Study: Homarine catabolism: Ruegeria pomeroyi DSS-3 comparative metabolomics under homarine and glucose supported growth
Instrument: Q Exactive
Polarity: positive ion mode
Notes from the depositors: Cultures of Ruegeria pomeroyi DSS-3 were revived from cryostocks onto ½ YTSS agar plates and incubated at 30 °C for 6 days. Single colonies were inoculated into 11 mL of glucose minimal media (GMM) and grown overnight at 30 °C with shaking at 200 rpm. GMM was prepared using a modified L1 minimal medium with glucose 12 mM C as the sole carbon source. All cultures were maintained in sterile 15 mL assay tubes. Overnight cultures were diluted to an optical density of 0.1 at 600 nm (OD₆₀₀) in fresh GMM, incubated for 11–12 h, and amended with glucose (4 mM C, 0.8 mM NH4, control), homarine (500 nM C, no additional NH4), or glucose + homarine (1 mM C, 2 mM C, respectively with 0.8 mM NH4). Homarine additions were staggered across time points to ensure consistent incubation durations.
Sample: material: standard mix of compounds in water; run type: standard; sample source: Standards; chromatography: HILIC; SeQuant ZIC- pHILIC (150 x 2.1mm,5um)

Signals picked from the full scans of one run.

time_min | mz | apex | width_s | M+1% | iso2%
24.28 | 102.0223 | 9.5e4 | 63 | - | -
24.28 | 154.9478 | 4.8e4 | 79 | - | -
24.28 | 143.0815 | 4.7e4 | 43 | - | -
24.28 | 142.0863 | 2.2e4 | 10 | - | -
24.28 | 236.9533 | 2.1e4 | 11 | - | -
24.30 | 119.0360 | 3.8e4 | 57 | - | -
24.30 | 118.0501 | 3.1e4 | 35 | - | -
24.30 | 82.0270 | 2.9e4 | 55 | - | -
24.30 | 122.5473 | 2.6e4 | 11 | - | -
24.30 | 98.0970 | 2.3e4 | 5 | - | -
24.30 | 70.0407 | 1.7e4 | 9 | - | -
24.31 | 76.0763 | 6.4e4 | 24 | - | -
24.31 | 115.0757 | 2.6e4 | 32 | - | -
24.31 | 244.9345 | 2.2e4 | 13 | - | -
24.31 | 89.0602 | 2.0e4 | 7 | - | -
24.31 | 232.1139 | 1.8e4 | 5 | - | -
24.33 | 122.9700 | 2.4e4 | 16 | - | -
24.33 | 187.9779 | 2.3e4 | 15 | - | -
24.33 | 437.9251 | 2.2e4 | 15 | - | -
24.33 | 344.9552 | 2.0e4 | 11 | - | -
24.33 | 188.1281 | 1.7e4 | 6 | - | -
24.34 | 86.0606 | 2.3e5 | 48 | - | -
24.34 | 144.1131 | 5.5e4 | 10 | - | -
24.34 | 130.9330 | 5.0e4 | 32 | - | -
24.34 | 98.9952 | 3.2e4 | 99 | - | -
24.34 | 111.0808 | 2.9e4 | 56 | - | -
24.34 | 161.9989 | 2.4e4 | 14 | - | -
24.36 | 165.0510 | 3.0e4 | 68 | - | -
24.36 | 114.1029 | 2.9e4 | 20 | - | -
24.36 | 304.2479 | 2.7e4 | 8 | - | -
24.36 | 137.9807 | 2.4e4 | 127 | - | -
24.36 | 325.9606 | 2.3e4 | 12 | - | -
24.36 | 123.9323 | 2.1e4 | 59 | - | -
24.36 | 150.0663 | 2.1e4 | 6 | - | -
24.36 | 204.1236 | 2.0e4 | 30 | - | -
24.36 | 145.9344 | 1.9e4 | 6 | - | -
24.36 | 126.0915 | 1.8e4 | 15 | - | -
24.38 | 155.9819 | 1.6e5 | 124 | - | -
24.38 | 223.9866 | 3.8e4 | 124 | - | -
24.38 | 155.0815 | 3.2e4 | 30 | - | -
